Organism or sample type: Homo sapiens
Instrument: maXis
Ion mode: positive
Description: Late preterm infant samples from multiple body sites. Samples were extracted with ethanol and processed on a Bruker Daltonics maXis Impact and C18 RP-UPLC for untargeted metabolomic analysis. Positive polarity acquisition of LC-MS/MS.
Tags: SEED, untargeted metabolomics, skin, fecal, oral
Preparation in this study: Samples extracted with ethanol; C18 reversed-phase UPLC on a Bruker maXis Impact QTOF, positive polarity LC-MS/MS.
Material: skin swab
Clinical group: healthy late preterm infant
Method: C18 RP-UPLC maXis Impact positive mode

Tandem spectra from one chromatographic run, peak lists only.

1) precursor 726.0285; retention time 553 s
(115.0758, 21),(117.0920, 61),(157.1059, 15),(175.1346, 26),(186.1263, 32)
(215.1501, 13),(244.1710, 14),(291.2178, 13),(313.2053, 15),(331.2213, 15)
(337.1108, 100),(338.1168, 25),(371.2455, 13),(389.2591, 50),(390.2610, 19)
(429.2847, 13),(447.3016, 51),(505.3391, 55),(506.3493, 16),(561.3687, 13)
(563.3821, 50),(564.3928, 23),(621.4286, 57),(622.4301, 16),(679.4692, 43)
(680.4768, 25),(723.3979, 35),(724.4106, 27),(724.4746, 27)

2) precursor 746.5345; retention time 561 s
(81.0313, 14),(99.0812, 14),(115.0771, 19),(117.0925, 79),(157.1046, 42)
(157.1220, 23),(175.1352, 72),(176.1390, 12),(186.1279, 30),(215.1474, 14)
(233.1781, 45),(255.1616, 19),(291.2208, 12),(313.2026, 28),(331.2130, 41)
(371.2468, 13),(389.2545, 71),(390.2617, 12),(429.2913, 16),(445.2868, 15)
(447.2992, 100),(448.3022, 25),(503.3232, 16),(505.3412, 82),(506.3470, 22)
(561.3691, 16),(563.3853, 74),(564.3910, 30),(621.4285, 55),(622.4310, 15)
(679.4692, 46),(680.4703, 17),(737.5109, 44),(738.5197, 15),(744.5161, 11)
(744.8566, 25)

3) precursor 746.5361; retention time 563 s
(99.0815, 10),(108.0862, 11),(115.0758, 34),(117.0923, 91),(157.1068, 25)
(157.1236, 33),(175.1346, 66),(186.1266, 41),(215.1509, 13),(233.1788, 45)
(255.1610, 17),(313.2032, 34),(331.2156, 33),(371.2494, 14),(387.2399, 12)
(389.2556, 89),(390.2570, 26),(429.2889, 17),(445.2823, 21),(447.2984, 100)
(448.3029, 27),(487.3300, 11),(503.3256, 15),(505.3411, 92),(506.3463, 28)
(561.3629, 20),(563.3829, 74),(564.3881, 16),(619.4138, 15),(621.4260, 70)
(622.4270, 16),(679.4650, 56),(680.4717, 22),(737.5096, 41),(738.5127, 19)
(744.8506, 13)

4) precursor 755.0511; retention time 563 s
(59.0488, 13),(99.0806, 13),(115.0756, 22),(117.0918, 62),(157.1035, 19)
(157.1290, 19),(175.1358, 46),(186.1279, 17),(215.1467, 13),(233.1760, 32)
(244.1731, 12),(255.1562, 13),(291.2220, 14),(313.1991, 20),(331.2102, 21)
(337.1110, 26),(389.2538, 42),(445.2767, 15),(447.2991, 68),(448.3001, 20)
(503.3267, 16),(505.3371, 100),(506.3457, 25),(561.3668, 25),(563.3831, 70)
(564.3842, 44),(603.4147, 14),(621.4322, 35),(622.4184, 20),(669.4396, 13)
(679.4708, 57),(680.4746, 13),(737.5166, 29),(738.5169, 14)

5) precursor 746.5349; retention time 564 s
(99.0810, 19),(115.0754, 51),(117.0923, 96),(157.1062, 30),(157.1241, 29)
(175.1348, 61),(186.1252, 27),(215.1511, 12),(233.1784, 33),(255.1603, 12)
(313.2027, 25),(331.2134, 45),(371.2465, 18),(387.2395, 18),(389.2570, 88)
(390.2602, 18),(429.2883, 14),(445.2826, 20),(447.2974, 100),(448.3015, 23)
(503.3227, 16),(505.3409, 87),(506.3480, 22),(545.3716, 11),(561.3692, 15)
(563.3823, 73),(564.3883, 26),(619.4076, 13),(621.4272, 59),(622.4301, 23)
(677.4528, 11),(679.4676, 58),(680.4722, 24),(737.5124, 44),(738.5117, 18)
(744.8486, 13)

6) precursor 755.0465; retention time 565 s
(81.0311, 24),(99.0830, 25),(115.0738, 31),(117.0931, 48),(157.1214, 54)
(175.1353, 88),(186.1267, 37),(215.1473, 23),(233.1774, 45),(255.1604, 19)
(273.1918, 17),(291.2265, 25),(313.2029, 49),(331.2137, 38),(371.2430, 18)
(387.2397, 23),(389.2555, 93),(390.2593, 21),(445.2821, 22),(447.3006, 69)
(448.3002, 44),(505.3441, 100),(506.3474, 25),(561.3721, 29),(563.3776, 82)
(564.3879, 32),(603.4122, 16),(621.4231, 76),(622.4281, 23),(679.4647, 76)
(680.4736, 40),(737.5203, 31),(738.5021, 28),(751.4918, 20)

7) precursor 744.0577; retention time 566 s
(99.0813, 15),(115.0759, 78),(117.0922, 89),(156.0991, 13),(157.1072, 33)
(175.1357, 62),(186.1267, 26),(215.1491, 15),(233.1789, 35),(255.1606, 16)
(311.1897, 17),(313.2023, 27),(331.2155, 33),(371.2434, 19),(387.2419, 32)
(389.2563, 84),(390.2597, 16),(429.2876, 14),(445.2842, 42),(447.3005, 100)
(448.3004, 23),(503.3263, 36),(505.3415, 98),(506.3451, 24),(561.3685, 17)
(563.3839, 74),(564.3900, 21),(619.4103, 18),(621.4274, 72),(622.4286, 25)
(677.4496, 17),(679.4690, 62),(680.4704, 19),(737.5106, 44),(738.5132, 19)
(742.5015, 32)

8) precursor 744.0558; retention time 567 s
(81.0309, 12),(115.0756, 81),(117.0926, 68),(157.1069, 28),(175.1346, 55)
(185.1187, 16),(186.1269, 20),(215.1497, 12),(233.1760, 23),(255.1581, 14)
(313.2033, 37),(331.2117, 24),(371.2453, 22),(387.2402, 40),(389.2566, 73)
(390.2587, 11),(429.2884, 12),(445.2852, 50),(447.2979, 93),(448.3032, 20)
(503.3246, 31),(504.3253, 12),(505.3394, 75),(506.3475, 15),(561.3677, 20)
(563.3832, 57),(564.3868, 17),(619.4086, 19),(621.4275, 55),(622.4321, 15)
(677.4465, 17),(679.4633, 50),(680.4709, 17),(737.5121, 38),(738.5112, 15)
(742.5022, 100)

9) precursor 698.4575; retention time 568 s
(430.7544, 5),(665.6008, 4),(675.4558, 7),(675.9517, 5),(698.4570, 100)

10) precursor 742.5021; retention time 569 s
(81.0319, 3),(87.0453, 4),(115.0764, 11),(117.0931, 11),(137.1097, 2)
(156.0988, 3),(157.1214, 3),(175.1337, 7),(185.1198, 2),(215.1464, 2)
(215.1653, 2),(231.1600, 2),(233.1814, 5),(255.1600, 2),(313.2046, 2)
(329.1988, 3),(331.2120, 4),(387.2393, 4),(389.2576, 11),(429.2955, 3)
(445.2829, 4),(447.3008, 9),(503.3287, 4),(505.3427, 8),(506.3461, 3)
(561.3694, 4),(562.3729, 2),(563.3829, 9),(619.4087, 6),(621.4303, 9)
(661.4588, 2),(677.4531, 3),(679.4698, 7),(719.5019, 2),(737.5078, 5)
(742.5028, 100)

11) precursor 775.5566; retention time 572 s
(87.0440, 17),(99.0816, 18),(115.0739, 22),(117.0921, 100),(157.1053, 32)
(157.1221, 23),(175.1349, 76),(186.1270, 34),(206.1414, 14),(215.1481, 12)
(233.1786, 46),(291.2155, 10),(313.2022, 28),(331.2132, 30),(337.1083, 11)
(371.2420, 26),(389.2567, 71),(390.2611, 27),(429.2917, 10),(445.2850, 11)
(447.2986, 94),(448.3062, 23),(487.3309, 12),(503.3274, 15),(505.3431, 89)
(506.3436, 20),(561.3703, 13),(563.3849, 67),(564.3893, 35),(619.4088, 20)
(621.4286, 62),(622.4266, 17),(679.4660, 70),(680.4708, 25),(737.5118, 63)
(738.5169, 16)

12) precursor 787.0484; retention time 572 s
(115.0769, 1),(117.0922, 1),(157.1168, 1),(175.1388, 1),(186.1270, 1)
(215.1469, 1),(233.1771, 2),(331.2122, 1),(337.1096, 1),(389.2578, 2)
(447.2993, 1),(448.3039, 1),(503.3250, 1),(505.3420, 2),(563.3839, 2)
(564.3851, 1),(621.4191, 1),(622.4288, 1),(679.4606, 1),(680.4764, 1)
(737.5094, 1),(785.5386, 3),(787.0499, 100)

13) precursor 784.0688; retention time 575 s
(99.0823, 21),(115.0756, 40),(117.0925, 58),(157.1053, 22),(157.1245, 22)
(175.1352, 53),(186.1259, 35),(215.1461, 23),(233.1778, 37),(273.1921, 28)
(302.2085, 17),(313.2012, 18),(331.2149, 22),(337.1126, 22),(371.2451, 26)
(389.2577, 54),(390.2634, 16),(445.2905, 17),(447.2987, 78),(448.3013, 20)
(505.3411, 100),(506.3408, 18),(561.3715, 18),(563.3854, 70),(564.3898, 18)
(621.4295, 85),(679.4757, 64),(680.4673, 27),(725.4900, 17),(725.8417, 31)
(726.1686, 31),(737.5095, 30)

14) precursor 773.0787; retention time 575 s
(87.0446, 9),(99.0810, 10),(101.0971, 8),(115.0758, 27),(117.0922, 73)
(157.1073, 27),(175.1355, 64),(186.1264, 34),(215.1490, 9),(233.1773, 29)
(291.2212, 11),(313.2021, 23),(331.2142, 30),(371.2458, 19),(387.2432, 14)
(389.2564, 75),(390.2602, 15),(429.2885, 10),(445.2816, 19),(447.2978, 100)
(448.3034, 21),(503.3271, 15),(505.3409, 79),(506.3459, 18),(561.3680, 21)
(563.3846, 67),(564.3845, 29),(619.4131, 11),(621.4258, 62),(622.4327, 20)
(677.4505, 10),(679.4664, 55),(680.4745, 11),(735.4924, 9),(737.5095, 36)
(738.5137, 19)

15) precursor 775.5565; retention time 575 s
(87.0447, 10),(99.0804, 25),(115.0767, 37),(117.0927, 66),(157.1059, 29)
(157.1224, 28),(175.1350, 54),(186.1263, 39),(215.1511, 11),(233.1787, 37)
(313.2020, 29),(329.1968, 10),(331.2126, 35),(371.2443, 14),(387.2395, 18)
(389.2563, 84),(390.2575, 18),(429.2899, 14),(445.2841, 20),(447.2989, 100)
(448.3026, 18),(487.3294, 13),(503.3242, 19),(505.3396, 81),(506.3429, 21)
(561.3676, 22),(563.3837, 78),(564.3882, 21),(619.4092, 14),(621.4252, 71)
(622.4294, 26),(677.4507, 13),(679.4689, 56),(680.4742, 23),(737.5110, 45)
(738.5154, 17)

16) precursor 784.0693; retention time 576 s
(115.0746, 20),(117.0909, 67),(157.1010, 29),(157.1263, 25),(175.1348, 38)
(186.1243, 48),(215.1456, 20),(233.1802, 35),(331.2140, 32),(337.1120, 17)
(371.2470, 20),(387.2444, 19),(389.2527, 65),(390.2568, 16),(445.2741, 20)
(447.3010, 70),(503.3219, 18),(505.3409, 98),(563.3833, 100),(564.3770, 22)
(619.4061, 16),(621.4240, 63),(622.4323, 35),(679.4649, 67),(680.4830, 20)
(725.5066, 21),(725.8463, 23),(726.1776, 20),(735.4769, 19),(737.5090, 51)
(738.5150, 18)

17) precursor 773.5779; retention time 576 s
(81.0313, 12),(99.0801, 20),(115.0761, 41),(117.0919, 86),(157.1066, 34)
(157.1206, 28),(175.1355, 68),(186.1261, 38),(233.1784, 32),(291.2193, 13)
(313.2015, 23),(331.2128, 27),(371.2451, 18),(387.2400, 23),(389.2567, 85)
(390.2587, 17),(445.2825, 23),(447.2980, 100),(448.3026, 27),(503.3259, 26)
(505.3414, 90),(506.3463, 25),(561.3683, 20),(563.3848, 88),(564.3901, 24)
(619.4046, 15),(621.4236, 62),(622.4268, 24),(677.4504, 18),(679.4665, 72)
(680.4705, 23),(735.4954, 12),(737.5094, 49),(738.5142, 22),(771.5201, 12)
(772.0266, 13)

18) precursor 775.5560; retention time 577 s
(87.0444, 11),(99.0803, 16),(115.0765, 43),(117.0918, 86),(157.1064, 35)
(175.1357, 46),(186.1266, 33),(215.1493, 12),(233.1771, 33),(313.2016, 20)
(329.1978, 10),(331.2126, 30),(371.2444, 22),(387.2401, 26),(389.2562, 82)
(390.2616, 16),(429.2878, 12),(445.2812, 26),(447.2978, 100),(448.3024, 24)
(503.3269, 29),(505.3408, 84),(506.3430, 23),(561.3689, 20),(563.3818, 76)
(564.3873, 23),(619.4098, 20),(621.4257, 67),(622.4294, 25),(677.4509, 19)
(679.4661, 62),(680.4681, 22),(735.4949, 11),(737.5090, 45),(738.5162, 22)
(772.0253, 15)

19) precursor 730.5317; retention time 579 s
(87.0455, 12),(99.0814, 7),(108.0860, 17),(115.0755, 18),(117.0919, 15)
(118.0982, 4),(137.1077, 9),(157.1228, 5),(166.1282, 6),(175.1355, 10)
(195.1473, 5),(233.1795, 11),(387.2376, 6),(389.2542, 11),(429.2889, 5)
(447.3005, 6),(505.3405, 7),(563.3898, 8),(621.4244, 9),(704.4755, 6)
(705.4793, 5),(727.4802, 100),(727.9845, 76),(728.4893, 33),(728.9869, 8)

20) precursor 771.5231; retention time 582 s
(99.0820, 3),(115.0751, 7),(117.0912, 7),(156.0972, 3),(157.1055, 4)
(157.1258, 2),(173.1175, 2),(175.1350, 6),(185.1190, 2),(186.1263, 2)
(233.1754, 3),(311.1842, 2),(313.2073, 3),(329.1990, 4),(331.2111, 2)
(337.1071, 4),(387.2380, 3),(389.2587, 8),(390.2597, 2),(445.2792, 5)
(447.2954, 8),(448.2984, 2),(503.3232, 4),(505.3366, 6),(506.3383, 2)
(561.3635, 3),(563.3784, 6),(564.3898, 3),(619.4095, 5),(621.4232, 6)
(679.4664, 6),(680.4643, 2),(737.5038, 4),(738.5208, 2),(748.5151, 2)
(771.5230, 100)

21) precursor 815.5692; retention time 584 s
(117.0919, 1),(157.1053, 1),(157.1234, 1),(186.1252, 1),(233.1753, 1)
(244.1693, 1),(313.1992, 1),(331.2166, 1),(337.1070, 1),(389.2531, 1)
(447.2948, 3),(505.3335, 1),(563.3867, 1),(564.3831, 1),(621.4216, 1)
(679.4621, 1),(795.5549, 1),(815.5687, 100)

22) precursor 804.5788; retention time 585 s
(99.0802, 18),(108.0865, 14),(115.0765, 40),(117.0919, 77),(157.1061, 30)
(157.1242, 36),(175.1350, 60),(186.1250, 46),(233.1777, 44),(313.2023, 29)
(331.2156, 33),(371.2462, 17),(389.2556, 84),(390.2636, 13),(445.2808, 20)
(447.2984, 100),(448.3029, 19),(503.3217, 22),(505.3418, 82),(506.3445, 23)
(561.3685, 24),(563.3819, 73),(564.3856, 24),(619.4052, 13),(621.4257, 57)
(622.4246, 23),(677.4528, 17),(679.4646, 60),(680.4717, 28),(737.5060, 39)
(738.5106, 19),(744.8510, 17),(745.1895, 21),(745.5231, 18),(795.5538, 28)
(796.5508, 18)

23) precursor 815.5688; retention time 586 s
(99.0826, 1),(117.0921, 1),(157.1037, 1),(175.1347, 1),(186.1282, 1)
(215.1474, 1),(331.2131, 1),(337.1094, 1),(389.2560, 2),(447.2960, 2)
(505.3361, 2),(563.3848, 1),(621.4260, 1),(679.4680, 1),(680.4807, 1)
(737.5123, 2),(795.5560, 1),(815.5674, 100)

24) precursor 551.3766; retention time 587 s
(155.0792, 5),(174.0754, 10),(175.0763, 5),(203.0954, 10),(207.0186, 3)
(211.0292, 4),(232.1168, 8),(233.1152, 6),(247.0459, 5),(249.0660, 8)
(251.0652, 5),(307.1085, 7),(363.1359, 3),(365.1500, 3),(367.1565, 4)
(481.2383, 3),(551.3746, 100)

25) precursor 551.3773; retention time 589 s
(155.0807, 6),(174.0724, 8),(175.0770, 5),(183.0797, 3),(203.0945, 7)
(204.0914, 4),(232.1146, 7),(233.1169, 4),(247.0518, 4),(249.0419, 3)
(249.0665, 10),(250.0701, 3),(251.0666, 6),(261.1303, 4),(307.1135, 4)
(365.1552, 4),(389.2567, 3),(423.1902, 4),(481.2353, 5),(505.3516, 3)
(549.3560, 4),(551.3759, 100)

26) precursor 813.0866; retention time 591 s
(99.0800, 20),(115.0781, 36),(117.0920, 51),(157.1049, 29),(157.1231, 35)
(175.1354, 32),(186.1282, 36),(215.1479, 34),(291.2211, 20),(313.2067, 35)
(329.1979, 20),(331.2154, 23),(337.1125, 35),(387.2400, 19),(389.2567, 84)
(445.2841, 19),(447.2966, 100),(503.3289, 22),(505.3418, 78),(506.3459, 29)
(561.3647, 27),(563.3815, 73),(564.3839, 22),(621.4258, 40),(622.4196, 21)
(679.4697, 60),(680.4623, 25),(727.4806, 21),(737.5100, 65),(795.5468, 26)
(813.0814, 22)

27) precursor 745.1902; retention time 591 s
(117.0910, 3),(175.1353, 5),(233.1768, 5),(313.2044, 2),(351.2329, 3)
(380.2474, 3),(389.2609, 3),(409.2639, 3),(417.2498, 3),(438.2929, 4)
(438.7964, 3),(447.2979, 5),(467.3131, 2),(554.3764, 4),(554.8828, 4)
(664.0370, 4),(737.5195, 4),(745.1836, 100)

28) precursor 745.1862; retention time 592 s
(117.0905, 5),(186.1306, 2),(233.1736, 2),(337.1149, 3),(409.2688, 3)
(429.2930, 2),(438.2935, 3),(447.3013, 4),(467.3178, 7),(496.3417, 2)
(505.3410, 3),(525.3506, 4),(554.3802, 2),(583.8987, 2),(621.4294, 2)
(622.4308, 2),(664.0362, 3),(679.4670, 4),(745.1851, 100)

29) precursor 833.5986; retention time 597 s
(99.0826, 11),(115.0755, 36),(117.0911, 74),(157.1223, 37),(175.1344, 56)
(176.1359, 12),(186.1257, 38),(215.1466, 17),(233.1788, 33),(291.2225, 18)
(313.1974, 23),(331.2148, 26),(371.2437, 13),(387.2395, 20),(389.2559, 71)
(390.2600, 11),(429.2933, 12),(445.2784, 20),(447.2962, 100),(448.3043, 22)
(503.3229, 14),(505.3380, 78),(561.3693, 13),(563.3828, 59),(564.3870, 17)
(619.4031, 13),(621.4246, 62),(622.4276, 20),(679.4672, 61),(680.4725, 18)
(735.4956, 12),(737.5114, 54),(738.5130, 24),(793.5396, 15),(795.5562, 30)
(796.5468, 12)

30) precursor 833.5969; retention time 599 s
(99.0809, 26),(115.0763, 49),(117.0915, 97),(157.1051, 36),(157.1239, 36)
(175.1338, 66),(186.1254, 45),(215.1487, 25),(233.1772, 41),(291.2170, 17)
(313.2007, 23),(331.2126, 21),(371.2426, 18),(387.2376, 24),(389.2554, 98)
(390.2586, 13),(445.2764, 15),(447.2978, 98),(448.2993, 25),(503.3239, 27)
(505.3389, 93),(506.3444, 26),(561.3705, 15),(563.3807, 100),(564.3834, 35)
(619.4101, 25),(621.4232, 72),(622.4297, 29),(679.4626, 76),(680.4695, 31)
(735.4952, 15),(737.5097, 62),(738.5109, 24),(793.5416, 13),(795.5527, 56)
(796.5567, 19)

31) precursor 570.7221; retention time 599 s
(99.0803, 1),(149.0716, 1),(154.0573, 2),(174.0742, 4),(175.0730, 1)
(183.0751, 1),(203.0930, 3),(204.0924, 2),(209.0357, 2),(232.1157, 3)
(234.1097, 1),(247.0508, 2),(249.0679, 3),(251.0619, 1),(261.1376, 2)
(262.1352, 1),(313.2062, 1),(337.1101, 1),(365.1595, 1),(389.2465, 2)
(447.2984, 3),(563.3885, 1),(570.7214, 100)

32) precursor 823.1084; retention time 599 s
(87.0243, 4),(87.0447, 23),(99.0799, 25),(101.0950, 8),(108.0859, 76)
(115.0767, 59),(116.0884, 4),(117.0923, 100),(118.0941, 8),(133.0871, 9)
(137.1077, 35),(157.1233, 42),(158.1272, 7),(159.1361, 9),(166.1305, 33)
(167.1286, 4),(173.1174, 4),(175.1348, 82),(176.1384, 5),(204.1575, 7)
(215.1727, 4),(216.1776, 4),(231.1621, 5),(233.1779, 66),(234.1800, 9)
(251.1905, 7),(291.2231, 21),(309.2353, 11),(337.1090, 4),(349.2620, 7)
(367.2752, 16),(368.2710, 5),(425.3175, 11),(483.3585, 5),(599.4418, 4)
(821.5432, 6)

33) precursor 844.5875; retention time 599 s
(108.0870, 1),(115.0750, 1),(117.0914, 2),(157.1047, 1),(175.1380, 2)
(186.1266, 1),(206.1429, 1),(215.1517, 1),(233.1756, 1),(273.1949, 1)
(313.2043, 1),(337.1134, 1),(371.2453, 1),(389.2570, 1),(390.2585, 1)
(447.2976, 2),(505.3401, 2),(506.3525, 1),(563.3818, 1),(621.4206, 2)
(622.4243, 1),(679.4709, 2),(737.5096, 1),(795.5510, 1),(796.5516, 1)
(842.5803, 1),(843.0764, 1),(844.5884, 100)

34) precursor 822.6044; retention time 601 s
(59.0525, 4),(79.0636, 6),(87.0446, 28),(99.0801, 34),(101.0956, 12)
(108.0865, 100),(115.0752, 50),(116.0771, 4),(117.0918, 95),(118.0963, 6)
(137.1076, 45),(157.1241, 51),(159.1388, 12),(166.1294, 29),(173.1186, 7)
(175.1353, 91),(176.1400, 6),(195.1500, 9),(204.1575, 12),(224.1744, 6)
(233.1772, 58),(234.1841, 7),(251.1858, 9),(262.1966, 4),(291.2202, 8)
(309.2299, 13),(310.2302, 8),(349.2602, 8),(367.2744, 16),(368.2809, 5)
(417.2440, 4),(425.3143, 12),(426.3208, 6),(483.3602, 4),(541.4077, 4)
(744.8502, 4)

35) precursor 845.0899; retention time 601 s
(115.0744, 1),(117.0904, 1),(157.1136, 1),(175.1319, 1),(206.1406, 1)
(215.1448, 1),(233.1762, 1),(331.2146, 1),(337.1122, 1),(389.2555, 2)
(447.2982, 2),(505.3379, 2),(563.3863, 2),(564.3914, 1),(621.4235, 2)
(679.4609, 2),(680.4702, 1),(737.5025, 2),(738.5219, 1),(795.5540, 2)
(842.5673, 1),(843.0659, 1),(843.5767, 16),(845.0884, 100)

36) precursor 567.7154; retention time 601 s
(117.0914, 20),(155.0784, 29),(174.0732, 69),(175.0723, 51),(203.0951, 100)
(207.0214, 18),(209.0355, 26),(232.1133, 74),(233.1147, 41),(247.0548, 25)
(249.0653, 34),(261.1380, 37),(282.2817, 64),(291.1600, 35),(307.1100, 45)
(309.3300, 18),(310.3137, 79),(327.3368, 26),(380.2464, 19),(389.2542, 31)
(423.1946, 20),(447.3009, 23),(505.3371, 30),(539.2729, 20),(563.3851, 22)
(565.3401, 30)

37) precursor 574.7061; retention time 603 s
(174.0752, 7),(232.1185, 8),(247.0514, 4),(249.0686, 8),(337.1069, 14)
(365.1512, 5),(447.2998, 5),(505.3339, 7),(563.3828, 9),(571.0574, 28)
(571.3931, 100),(571.7248, 39),(572.0543, 17),(572.3977, 8)

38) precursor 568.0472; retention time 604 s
(115.0752, 35),(174.0729, 94),(175.0766, 33),(203.0965, 56),(204.0907, 34)
(232.1138, 67),(249.0673, 53),(261.1364, 51),(282.2802, 64),(310.3152, 100)
(331.2069, 37),(389.2568, 42),(423.1940, 29)

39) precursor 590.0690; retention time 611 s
(115.0746, 1),(117.0932, 4),(161.0860, 1),(174.0716, 2),(175.0710, 1)
(203.0951, 2),(204.0935, 1),(209.0360, 1),(232.1153, 2),(233.1117, 1)
(249.0712, 1),(261.1385, 1),(262.1327, 1),(290.1577, 1),(307.1141, 1)
(313.2029, 1),(331.2114, 1),(347.1460, 1),(389.2578, 1),(409.2634, 1)
(423.1900, 1),(447.2940, 2),(496.3358, 1),(496.8341, 1),(506.3493, 1)
(563.3795, 2),(588.3964, 1),(590.0686, 100)

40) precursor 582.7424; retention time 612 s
(115.0761, 28),(117.0922, 44),(157.1060, 29),(175.1335, 31),(186.1253, 32)
(233.1771, 23),(313.2041, 43),(331.2128, 21),(342.2229, 28),(351.2271, 49)
(351.7262, 17),(371.2460, 35),(380.2481, 58),(380.7550, 29),(389.2538, 79)
(390.2592, 19),(400.2638, 16),(409.2689, 74),(409.7725, 20),(429.2867, 20)
(438.2911, 78),(438.7959, 27),(439.2964, 18),(445.2780, 20),(447.2973, 100)
(448.3015, 18),(467.3154, 78),(467.8169, 36),(487.3304, 18),(496.3338, 44)
(503.3242, 25),(505.3366, 54),(525.3563, 34),(554.8801, 19),(563.3813, 39)
(580.3743, 16)
